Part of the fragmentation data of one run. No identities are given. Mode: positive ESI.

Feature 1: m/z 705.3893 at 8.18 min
strong (>30%): 705.3813
medium (5-30%): 365.1354 585.4341 586.4314 617.3220
weak (<5%): 257.0161 283.1104 309.1256 309.1922 587.4438 601.4163 605.4494 625.4210 684.4914 694.9602 702.4911 702.5490 703.4797

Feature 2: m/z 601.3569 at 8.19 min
strong (>30%): 135.0442 215.1077 256.1107 295.0984 471.2168 472.2221
medium (5-30%): 150.1426 162.1067 185.0609 227.1082 345.2946 443.2141 473.2271 544.8706 550.4117 552.8892 553.3928 555.3638

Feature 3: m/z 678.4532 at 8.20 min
strong (>30%): 598.4854
medium (5-30%): 133.0867 372.2262 581.4615 582.4925 583.4958 599.4914 600.4861 603.4437 673.4776 675.4332
weak (<5%): 124.9943 127.1438 153.0212 177.1098 224.1354 353.2160 675.3758

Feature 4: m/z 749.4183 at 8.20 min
strong (>30%): 629.4572 749.4092
medium (5-30%): 115.1119 117.0918 173.1550 175.1329 214.1546 231.1971 233.1751 243.1794 269.7192 298.7380 327.7584 347.2837 630.4602 648.4725 649.4798 743.0571

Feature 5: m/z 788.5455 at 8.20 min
strong (>30%): 227.2018 691.4947 692.4962 788.5425
medium (5-30%): 95.0511 133.0867 199.0974 199.1732 201.1252 228.2088 244.1297 256.2358 688.5419 693.4149 693.5115 705.3875 771.4476 772.4700

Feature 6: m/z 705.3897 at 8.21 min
strong (>30%): 705.3828
medium (5-30%): 585.4366 586.4348
weak (<5%): 142.9424 227.1996 239.0874 265.1006 283.1135 284.1238 309.1288 405.2908 541.4122 587.4393 601.4277 603.4415 604.4495 605.4467 626.4200

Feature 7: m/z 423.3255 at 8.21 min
strong (>30%): 423.3228
medium (5-30%): 95.0821 121.1017 145.0166 163.1461 174.9818 208.0407 209.1951 215.1431 326.2683 341.1961 359.2067 377.2151 379.2141 395.2351 397.2244 421.1373 421.3059

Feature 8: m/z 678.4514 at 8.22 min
strong (>30%): 598.4871 599.4916
medium (5-30%): 97.0991 133.0862 581.4573 600.4910 603.4442
weak (<5%): 131.0721 141.1792 207.0039 215.1461 222.1425 265.1626 338.1829 582.4629 629.4871 660.5892 675.4482

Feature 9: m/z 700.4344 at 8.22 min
strong (>30%): 603.4431
medium (5-30%): 239.0881 585.4332 604.4475 605.4509 619.4150
weak (<5%): 105.0752 117.0858 227.2014 233.0686 309.1342 500.3504 559.4203 560.3607 606.4548 621.4044 625.4236 625.5079

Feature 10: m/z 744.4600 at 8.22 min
strong (>30%): 647.4706 648.4735
medium (5-30%): 115.1126 117.0913 173.1535 174.1587 214.1540 227.2013 231.1967 233.1737 405.3235 629.4577 649.4777
weak (<5%): 115.0744 228.2054 269.7237 270.2208 291.2151

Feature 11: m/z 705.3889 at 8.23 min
strong (>30%): 705.3831
medium (5-30%): 585.4333
weak (<5%): 142.9382 151.0338 239.0867 283.1127 287.1456 307.2675 309.1255 365.1315 381.3027 586.4340 587.4348 601.4323 603.4444 604.4513 625.4859 626.5104

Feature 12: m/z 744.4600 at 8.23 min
strong (>30%): 647.4702 648.4743
medium (5-30%): 173.1524 227.2002 233.1736 629.4625 649.4808
weak (<5%): 115.1132 117.0943 214.1520 231.1973 291.2182 663.4482

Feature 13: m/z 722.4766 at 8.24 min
strong (>30%): 227.1994 642.5153 643.5159
medium (5-30%): 132.0778 133.0849 141.1131 177.0519 228.2061 443.3067 595.3210 603.4398 625.4897 626.5001 627.5144 644.5239 646.0103 647.4682 714.4929

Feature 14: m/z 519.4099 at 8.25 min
strong (>30%): 510.8939 511.3944 513.3676 519.4047
medium (5-30%): 115.1118 173.1539 231.1952 233.1740 241.2002 243.1801 269.7193 270.2210 272.1995 289.2374 291.2236 299.2402 511.8938 513.8699

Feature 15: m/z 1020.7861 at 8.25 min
strong (>30%): 1020.7772
medium (5-30%): 173.1538 231.1955
weak (<5%): 115.1149 116.1176 117.0905 174.1596 175.1418 189.0908 214.1557 273.2030 283.2642 335.0569 365.2511 385.1398 481.3727 705.3826 881.4828

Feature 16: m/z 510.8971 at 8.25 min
strong (>30%): 173.1537 508.3985 510.8924
medium (5-30%): 115.1119 117.0911 143.1082 144.1123 214.1588 231.1958 233.1732 243.1596 270.2213 289.2431 291.2161 309.2270 330.2390 462.3558 462.8537

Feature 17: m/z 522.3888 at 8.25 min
strong (>30%): 173.1548 214.1542 510.8929 511.3919 511.8928 513.3680 519.4053 519.9053 522.3842
medium (5-30%): 115.1126 117.0908 231.1942 233.1757 241.1998 269.7220 272.1963 513.8761 520.4089

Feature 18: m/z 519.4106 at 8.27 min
strong (>30%): 173.1550 510.8922 511.3930 513.3693 519.4053
medium (5-30%): 115.1130 214.1560 231.1949 243.1767 269.7173 270.2216 272.1961 289.2405 298.7418 330.2351 511.8964 513.8683 514.3746

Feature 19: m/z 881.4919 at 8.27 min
strong (>30%): 881.4841
medium (5-30%): 151.0355 151.1015 233.1787 307.1468 761.5329 762.5454 779.5516 780.5471 781.5570 793.4330 809.3254 879.5976
weak (<5%): 415.2623 447.8810 495.3376 762.2214 791.4505

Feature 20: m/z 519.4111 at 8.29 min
strong (>30%): 173.1538 510.8926 511.3932 519.4059
medium (5-30%): 115.1122 117.0911 174.1560 185.1336 214.1558 231.1951 233.1755 243.1755 269.7189 272.1970 327.7590 511.8942 513.3694 513.8707

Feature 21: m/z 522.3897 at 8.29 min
strong (>30%): 173.1543 510.8914 511.3942 513.3691 519.4042 519.9079 522.3854
medium (5-30%): 115.1118 214.1554 231.1942 243.1755 272.1945 298.7423 511.8957 512.3952 513.8734 514.3773 520.4103

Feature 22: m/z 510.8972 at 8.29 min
strong (>30%): 117.0920 173.1535 214.1570 231.1960 269.7189 508.3655 510.8926
medium (5-30%): 115.1126 174.1583 233.1743 272.1933 289.2372 298.7403 299.2413 327.7601 347.2812 405.3189 507.3740

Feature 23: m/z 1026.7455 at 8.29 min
strong (>30%): 1026.7341
medium (5-30%): 1021.7787 1022.7808 1023.7855
weak (<5%): 115.1171 142.9398 173.1507 174.1565 176.1341 233.1779 290.2466 682.4070 744.7745 973.0272 987.3559 1022.6056 1024.7781 1025.1451

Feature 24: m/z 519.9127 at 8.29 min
strong (>30%): 115.1117 173.1541 510.8919 511.3946 511.8951 513.3694 513.8736 519.9063
medium (5-30%): 117.0909 175.1324 214.1528 231.1932 233.1743 243.1775 269.7196 272.1946 298.7413 514.3730

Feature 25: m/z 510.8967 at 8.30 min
strong (>30%): 115.1117 173.1537 231.1968 269.7200 510.8920
medium (5-30%): 117.0911 174.1563 214.1522 233.1740 249.2029 270.2215 272.2024 289.2376 298.7420 327.7600 507.3631 508.3690 509.3702

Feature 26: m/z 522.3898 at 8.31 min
strong (>30%): 115.1125 173.1534 510.8926 511.3947 511.8971 513.3683 513.8721 519.4083 519.9086 522.3845
medium (5-30%): 117.0913 214.1586 231.1949 243.1749 269.7167 270.2175 272.1990 520.4167

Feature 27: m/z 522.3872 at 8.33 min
strong (>30%): 115.1119 510.8907 511.3953 513.3683 513.8711 519.4039 522.3829
medium (5-30%): 117.0897 173.1549 214.1584 231.1958 269.7209 270.2232 272.1997 511.8925 514.3707 519.9059 520.4114

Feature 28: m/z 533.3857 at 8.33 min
strong (>30%): 533.3786
medium (5-30%): 98.9751 115.0808 160.9897 178.1143 181.1626 232.1347 240.7924 257.2136 261.1376 337.2548 395.2245 405.2275 449.3297 483.2571 506.3049 522.3605 531.4097

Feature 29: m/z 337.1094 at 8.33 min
strong (>30%): 337.1053
medium (5-30%): 98.9790 110.1087 217.1980 271.1235 335.1841
weak (<5%): 335.2220

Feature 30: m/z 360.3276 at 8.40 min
strong (>30%): 163.0765
medium (5-30%): 105.0349 111.1166 158.9604 164.0764 243.2128 360.3250
weak (<5%): 109.1055 119.0841 177.1709 187.1465 190.1667 255.0627 286.2634 340.8717

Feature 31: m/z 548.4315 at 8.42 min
strong (>30%): 539.9141 548.4257
medium (5-30%): 115.1100 161.1159 173.1528 231.1972 233.1763 298.7423 327.7654 348.2823 406.3210 425.3322 540.4153 540.9124 542.3914 542.8934 545.3273 546.4006

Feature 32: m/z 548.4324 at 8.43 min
strong (>30%): 539.9124 540.4151 548.4253
medium (5-30%): 115.1113 117.0911 173.1525 175.1373 214.1534 231.1939 233.1762 241.2008 269.7196 272.1967 298.7421 540.9163 541.4275 542.3884 542.8899

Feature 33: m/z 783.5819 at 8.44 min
strong (>30%): 393.2966 413.2649
medium (5-30%): 301.1403 394.2976 414.2698 780.5656
weak (<5%): 107.9704 113.0599 212.1847 250.1994 270.2108 302.1343 389.8831 414.8248 415.2681 427.3123 442.0809 463.3616

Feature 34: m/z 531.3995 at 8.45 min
strong (>30%): 117.0910 141.1134 175.1325
medium (5-30%): 98.0722 101.0948 112.0876 115.1121 119.0950 142.1151 167.1342 173.1516 174.1564 233.1732 291.2179 295.2605 307.9554 413.3723 499.3856

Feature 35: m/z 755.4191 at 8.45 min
strong (>30%): 365.1349
medium (5-30%): 115.1149 173.1522 177.0571 185.1311 227.2046 233.1748 281.2599 289.2328 301.2279 366.1411 396.1657 413.2657 503.2940 751.5668 752.0533 752.5764 753.0732

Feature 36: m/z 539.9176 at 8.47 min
strong (>30%): 173.1544 231.1952 269.7204 539.9149
medium (5-30%): 115.1128 116.1154 117.0894 174.1579 175.1340 214.1552 233.1770 241.1993 243.1778 289.2408 298.7395 301.2196 327.7597 347.2792

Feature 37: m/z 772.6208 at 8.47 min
strong (>30%): 755.5883 772.6154
medium (5-30%): 117.0923 227.1995 281.1834 475.3235 756.5951
weak (<5%): 125.0941 149.0993 173.1740 229.1366 266.1672 297.3154 366.1370 479.3970 550.8802 695.5366 770.5509

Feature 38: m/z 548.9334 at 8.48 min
strong (>30%): 173.1541 539.9133 540.4141 548.9295
medium (5-30%): 115.1120 117.0913 175.1326 231.1956 233.1754 241.2010 243.1736 269.7200 272.7008 298.7415 540.9166 542.3918 542.8938 543.3909

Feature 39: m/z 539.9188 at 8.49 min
strong (>30%): 115.1114 117.0913 173.1537 231.1955 233.1728 269.7188 539.9128
medium (5-30%): 175.1329 214.1563 241.1992 270.2234 289.2406 290.2323 291.2151 298.7403 327.7588 328.2620 347.2761

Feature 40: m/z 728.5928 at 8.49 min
strong (>30%): 337.1080 728.5853
medium (5-30%): 133.0867 177.1229 183.1026 183.1780 191.0067 217.1806 276.1554 308.2630 371.2372 391.2900 441.2623 459.2855 460.2797 667.5367 711.5635 712.5650

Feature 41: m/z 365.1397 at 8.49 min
strong (>30%): 365.1367
weak (<5%): 107.9705 123.9405 135.1157 243.1026 244.1024 338.1684 355.7351

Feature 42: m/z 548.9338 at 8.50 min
strong (>30%): 173.1543 539.9119 540.4155 542.3906 548.9283
medium (5-30%): 115.1119 117.0912 214.1553 231.1957 233.1752 241.1998 243.1763 269.7198 272.1973 298.7404 540.9152 542.8909 543.3978

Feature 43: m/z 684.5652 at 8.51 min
strong (>30%): 667.5393 684.5620
medium (5-30%): 117.0944 177.1107 221.1373 222.0003 224.0162 225.1574 269.7144 323.3052 341.3426 371.2372 415.2462 417.2540 505.3794 601.4811 642.2914 668.5336

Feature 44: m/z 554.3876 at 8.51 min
strong (>30%): 542.8932 550.9064 551.4044 551.9080 554.3864
medium (5-30%): 115.1128 173.1545 214.1537 231.1954 272.1926 301.2222 301.7233 372.2490 542.3883 543.3888 543.8972 552.4063 552.8730

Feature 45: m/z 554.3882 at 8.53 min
strong (>30%): 542.8965 550.9020 551.4059 551.9045 554.3885
medium (5-30%): 115.1123 173.1550 214.1574 231.1950 272.6965 330.7401 528.9882 542.3872 543.3974 543.9035 550.7985 551.5114 552.4068

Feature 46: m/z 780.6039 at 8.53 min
strong (>30%): 780.5942
medium (5-30%): 97.0638 111.0831 115.0488 115.1121 117.0879 173.1566 175.1335 227.2115 233.1809 283.2619 337.1096 365.1348 369.2553 530.9013 772.8905 774.7764 778.5864

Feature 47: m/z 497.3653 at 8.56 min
strong (>30%): 497.3584
medium (5-30%): 165.0819 231.1787 233.1508 249.1482 258.2416 287.2030 313.2508 322.9803 339.2223 355.2573 356.2617 357.2614 399.2855 400.2928 477.2711 495.3071 495.3509

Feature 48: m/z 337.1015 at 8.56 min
strong (>30%): 337.1063
medium (5-30%): 95.2354 118.8739

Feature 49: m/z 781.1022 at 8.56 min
strong (>30%): 781.0964
medium (5-30%): 97.0659 115.1100 117.0931 118.0940 173.1548 175.1326 228.2017 233.1750 262.2346 267.2356 331.2468 342.7688 378.2496 772.5954 773.0958 779.2438 779.5488

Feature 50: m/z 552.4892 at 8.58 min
strong (>30%): 214.1538 535.4576 536.4558 552.4819
medium (5-30%): 133.0856 135.0902 177.1112 185.1400 226.2223 239.1497 243.1800 283.1770 386.3660 465.3667 477.2968 491.4339 537.4543 542.3925

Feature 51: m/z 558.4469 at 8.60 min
strong (>30%): 558.4390
medium (5-30%): 105.0691 141.1193 173.1570 217.0926 233.1738 255.2279 256.2325 281.2534 309.2774 337.1088 356.0576 395.2128 463.4046 499.2677 510.9277 525.4459 556.4165

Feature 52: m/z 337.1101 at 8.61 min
strong (>30%): 337.1053
weak (<5%): 125.0941 133.0851 151.0991 223.0354 275.9077 293.2005 302.2218 303.3054

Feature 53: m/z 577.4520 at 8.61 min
strong (>30%): 568.9376 569.4348 577.4465
medium (5-30%): 117.0918 173.1541 175.1340 227.1996 233.1719 241.1999 298.7415 443.8512 569.9343 571.4149 571.9109 574.4724 575.3820 575.4204 575.4796

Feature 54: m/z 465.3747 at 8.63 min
strong (>30%): 447.4042 465.3699
medium (5-30%): 133.0864 177.1127 195.1245 341.3427 448.4069 463.3523
weak (<5%): 151.0967 255.2705 381.3090 449.4122

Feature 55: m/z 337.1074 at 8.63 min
strong (>30%): 337.1045
weak (<5%): 91.0555 125.0964 335.1826 335.2209

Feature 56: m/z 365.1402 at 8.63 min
strong (>30%): 365.1365
weak (<5%): 107.9655 202.8941 363.2938

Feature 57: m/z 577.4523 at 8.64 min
strong (>30%): 568.9351 569.4364 577.4491
medium (5-30%): 115.1120 117.0911 173.1558 231.1955 233.1741 569.9358 571.4100 572.4094
weak (<5%): 175.1354 214.1562 227.2002 251.1995 272.1978 327.7586 330.2369

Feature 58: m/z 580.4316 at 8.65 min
strong (>30%): 568.9348 569.4375 577.4476 577.9500 580.4260
medium (5-30%): 115.1127 117.0917 173.1549 175.1322 231.1954 269.7212 272.1978 298.7411 569.9381 571.4114 571.9161 572.4175 578.4521

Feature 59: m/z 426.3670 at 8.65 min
strong (>30%): 426.3623
medium (5-30%): 149.1279
weak (<5%): 87.0752 120.0865 144.0091 177.1763 184.8906 189.1605 196.1266 216.1768 243.2266 245.1870 289.1848 289.2483 356.3128 409.3414 424.3873 424.4752

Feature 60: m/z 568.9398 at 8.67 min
strong (>30%): 115.1120 173.1542 231.1959 269.7198 568.9332
medium (5-30%): 117.0913 174.1572 175.1346 233.1745 243.1758 270.2223 272.1977 289.2369 298.7390 299.2422 327.7622 347.2769 405.3187

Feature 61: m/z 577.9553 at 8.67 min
strong (>30%): 173.1538 568.9351 569.4362 577.9493
medium (5-30%): 115.1121 117.0920 175.1338 231.1949 233.1760 243.1781 269.7193 272.1984 298.7402 299.2444 327.7607 569.9360 571.4085 571.9146

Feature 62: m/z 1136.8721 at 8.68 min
strong (>30%): 1136.8575
medium (5-30%): 115.1121 173.1541
weak (<5%): 116.0855 117.0944 121.1039 133.9833 184.8851 227.2086 284.9968 309.2846 337.1235 473.0108 521.3615 582.4156 852.0056 1119.8092 1120.8910

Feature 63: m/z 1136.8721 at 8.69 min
strong (>30%): 1136.8594
medium (5-30%): 173.1514 231.1929
weak (<5%): 90.9786 115.1121 116.1132 117.0893 135.0462 175.1365 346.0041 367.1304 573.3966 640.4735 643.8541 701.3212 744.4215 895.5556 1052.3951

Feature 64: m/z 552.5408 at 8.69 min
strong (>30%): 227.2002 552.5334
medium (5-30%): 120.1038 228.2046 272.2606 280.2643 301.2278 314.2698 534.4944
weak (<5%): 102.0907 262.2504 269.8711 279.1599 285.2820 299.2745 302.1291 387.3239 469.3811

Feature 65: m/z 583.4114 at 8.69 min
strong (>30%): 579.9250 580.4252 580.9289 581.4274 583.4050
medium (5-30%): 115.1129 173.1541 174.1581 185.1336 214.1545 241.1234 243.1773 272.1975 301.2174 429.2848 571.4132 571.9141 572.4116

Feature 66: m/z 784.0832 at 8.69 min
strong (>30%): 173.1542 780.5925 781.0947 781.5971 782.0981 784.0759
medium (5-30%): 115.1113 117.0920 227.2018 231.1974 232.1989 233.1777 255.2327 256.2350 365.1302 772.5832 782.5500
weak (<5%): 427.3006

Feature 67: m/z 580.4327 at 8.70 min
strong (>30%): 577.4479 577.9489 578.4503 580.4277
medium (5-30%): 115.1129 173.1543 231.1971 233.1758 243.1773 269.7199 298.7415 327.7616 568.9323 569.4355 569.9370 571.4112 571.9113
weak (<5%): 301.2192

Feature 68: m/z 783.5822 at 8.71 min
strong (>30%): 780.5944 781.0957 781.5971 783.5736
medium (5-30%): 115.1124 117.0918 173.1546 227.2010 231.1955 255.2326
weak (<5%): 175.1342 233.1769 337.0952 365.1346 772.0812 772.5892

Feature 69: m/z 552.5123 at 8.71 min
strong (>30%): 227.2008 255.2311 280.2654 314.2673
medium (5-30%): 107.0860 109.0639 134.1006 205.8156 228.2034 238.2538 263.2373 267.2515 272.2599 298.2707 344.9841 354.8466 395.9164 534.4856

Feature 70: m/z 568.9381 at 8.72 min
strong (>30%): 115.1131 173.1538 231.1958 233.1753 269.7194 568.9344
medium (5-30%): 117.0912 175.1352 214.1575 241.2000 270.2224 272.1996 298.7413 299.2418 327.7624 339.2890 405.3180 533.4232

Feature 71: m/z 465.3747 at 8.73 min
strong (>30%): 463.3528 465.3686
medium (5-30%): 111.0810 381.3155 449.3751
weak (<5%): 187.1548 193.1532 201.9720 243.9372 244.1422 296.2420 320.2170 401.3311 451.3678 462.3371

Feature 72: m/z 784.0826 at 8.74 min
strong (>30%): 780.5929 781.0955 781.5951 782.0969 784.0739
medium (5-30%): 115.1119 117.0914 173.1542 227.2014 231.1954 255.2308 772.0767
weak (<5%): 175.1366 232.1987 233.1732 269.7206 365.1342 781.2910

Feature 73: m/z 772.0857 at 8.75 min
strong (>30%): 173.1533 231.1971 233.1755 772.0847
medium (5-30%): 115.1119 117.0919 175.1347 243.1735 249.2068 269.7180 269.7700 272.1973 289.2373 298.7401 327.7593 349.2690 443.8428 483.3622

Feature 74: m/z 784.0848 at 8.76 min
strong (>30%): 780.5956 781.0958 781.5959 782.0970 784.0753
medium (5-30%): 115.1115 117.0913 173.1540 233.1741 365.1343
weak (<5%): 175.1339 231.1964 255.2306 291.2133 772.0862 782.3458

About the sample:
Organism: Homo sapiens
Instrument: maXis
Material: skin swab
Data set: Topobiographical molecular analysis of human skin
